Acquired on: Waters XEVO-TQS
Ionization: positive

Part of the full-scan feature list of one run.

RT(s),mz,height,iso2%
254,358.198,3.1e7,-
254,358.450,3.0e7,-
254,358.513,3.0e7,-
254,358.135,2.9e7,-
254,376.157,2.6e7,-
254,357.946,2.4e7,-
254,358.576,2.4e7,-
254,358.009,2.4e7,-
254,376.283,2.4e7,-
254,357.883,2.4e7,-
254,357.820,2.0e7,-
254,330.345,1.9e7,-
254,330.156,1.8e7,-
254,375.716,1.7e7,-
256,348.305,6.1e7,-
256,348.242,6.1e7,-
256,348.179,5.7e7,-
256,348.116,5.7e7,-
256,348.053,5.6e7,-
256,347.989,5.3e7,-
256,347.927,5.2e7,-
256,358.324,2.9e7,-
256,358.072,2.7e7,-
258,319.759,2.2e7,-
260,430.347,3.1e7,-
260,430.410,3.0e7,-
260,430.158,3.0e7,-
260,430.284,3.0e7,-
260,430.032,2.9e7,-
260,430.473,2.9e7,-
260,320.263,2.9e7,-
260,320.011,2.9e7,-
260,320.326,2.9e7,-
260,430.095,2.9e7,-
260,430.221,2.8e7,-
260,320.074,2.8e7,-
260,320.200,2.7e7,-
260,429.906,2.7e7,-
260,320.137,2.7e7,-
260,429.969,2.7e7,-
260,320.452,2.6e7,-
260,320.389,2.6e7,-
260,430.536,2.6e7,-
260,319.948,2.4e7,-
260,320.515,2.3e7,-
260,319.885,2.3e7,-
260,429.843,2.2e7,-
260,319.822,2.2e7,-
260,319.696,2.0e7,-
260,429.717,1.7e7,-
262,459.016,1.3e8,-
262,362.042,1.3e8,-
262,429.780,2.2e7,-
264,459.142,1.3e8,-
264,362.105,1.3e8,-
264,401.803,3.6e7,-
264,401.740,2.8e7,-
264,401.677,2.1e7,-
264,402.748,1.8e7,-
264,327.447,1.5e7,-
266,461.096,1.9e7,-
270,113.677,6.5e7,-
270,124.644,2.7e7,-
270,347.044,1.5e7,-
272,459.331,1.3e8,-
272,459.268,1.3e8,-
272,459.079,1.3e8,-
272,113.992,8.2e7,-
272,113.929,8.0e7,-
272,114.118,7.7e7,-
272,113.866,7.6e7,-
272,113.740,6.9e7,-
272,125.085,4.1e7,-
272,124.959,3.8e7,-
272,125.022,3.8e7,-
272,125.148,3.8e7,-
272,125.274,3.7e7,-
272,124.833,3.7e7,-
272,125.211,3.7e7,-
272,124.896,3.5e7,-
272,124.770,3.5e7,-
272,125.337,3.1e7,-
272,124.707,2.9e7,-
272,124.580,2.4e7,-
272,125.400,2.2e7,-
272,461.222,1.7e7,-
274,114.181,8.8e7,-
274,114.055,8.0e7,-
274,113.803,7.8e7,-
274,114.244,7.8e7,-
274,114.307,6.4e7,-
274,113.613,5.4e7,-
274,113.550,4.2e7,-
274,114.370,4.1e7,-
274,461.033,1.8e7,-
274,461.348,1.4e7,-
276,334.567,1.3e8,-
276,113.487,2.3e7,-
276,114.433,2.0e7,-
276,330.345,1.3e7,-
278,460.970,1.8e7,-
278,327.510,1.5e7,-
280,369.288,3.1e7,-
280,369.162,3.0e7,-
280,369.099,3.0e7,-
280,369.414,2.9e7,-
280,369.351,2.8e7,-
280,369.225,2.8e7,-
280,369.540,2.7e7,-
280,369.036,2.7e7,-
280,368.973,2.7e7,-
280,369.477,2.7e7,-
280,368.847,2.5e7,-
280,368.910,2.5e7,-
280,368.784,2.2e7,-
280,110.966,2.0e7,-
280,110.903,2.0e7,-
280,110.777,1.9e7,-
280,111.344,1.9e7,-
280,461.159,1.7e7,-
282,111.155,2.3e7,-
282,111.092,2.3e7,-
282,111.029,2.2e7,-
282,111.218,2.0e7,-
282,110.840,2.0e7,-
282,110.714,1.8e7,-
284,111.281,2.1e7,-
284,110.651,1.5e7,-
284,325.682,1.3e7,-
284,327.573,1.2e7,-
286,96.974,7.3e7,-
286,97.163,7.2e7,-
286,97.037,7.2e7,-
286,97.100,7.1e7,-
286,97.226,7.1e7,-
286,96.848,7.1e7,-
286,96.911,6.9e7,-
286,96.785,6.7e7,-
286,97.289,6.5e7,-
286,96.722,5.9e7,-
286,96.658,5.6e7,-
286,97.352,4.8e7,-
286,97.415,2.5e7,-
286,461.285,1.6e7,-
288,96.595,4.3e7,-
288,96.532,2.6e7,-
290,268.715,1.2e7,-
292,361.790,1.3e8,-
296,124.139,6.4e7,-
296,124.076,6.3e7,-
296,124.265,6.3e7,-
296,124.013,6.3e7,-
296,123.950,6.1e7,-
296,124.202,6.0e7,-
296,123.887,5.9e7,-
296,123.824,5.8e7,-
296,123.698,5.2e7,-
296,123.761,5.0e7,-
296,123.635,4.8e7,-
296,123.572,4.0e7,-
296,124.391,3.2e7,-
296,123.509,2.3e7,-
296,87.267,1.2e7,-
298,83.107,5.4e7,-
298,83.044,5.2e7,-
298,82.981,5.1e7,-
298,83.170,5.1e7,-
298,124.328,5.0e7,-
298,83.233,4.9e7,-
298,82.918,4.7e7,-
298,82.855,4.6e7,-
298,82.792,4.5e7,-
298,82.729,4.4e7,-
298,83.296,4.2e7,-
298,82.666,3.7e7,-
298,82.603,3.3e7,-
298,83.359,2.5e7,-
298,82.540,2.2e7,-
298,87.141,1.4e7,-
298,87.078,1.4e7,-
298,87.204,1.3e7,-
298,86.889,1.3e7,-
298,346.792,1.2e7,-
300,333.937,1.3e8,-
300,87.015,1.4e7,-
300,86.952,1.3e7,-
306,305.454,1.3e8,-
306,305.202,1.3e8,-
310,333.937,1.3e8,-
312,408.293,1.2e7,-
312,408.356,1.1e7,-
312,408.482,1.0e7,-
314,408.167,1.0e7,-
314,408.230,1.0e7,-
318,334.189,1.3e8,-
318,429.906,1.2e7,-
320,331.417,1.4e7,-
320,346.981,1.3e7,-
320,408.671,1.0e7,-
322,361.727,1.3e8,-
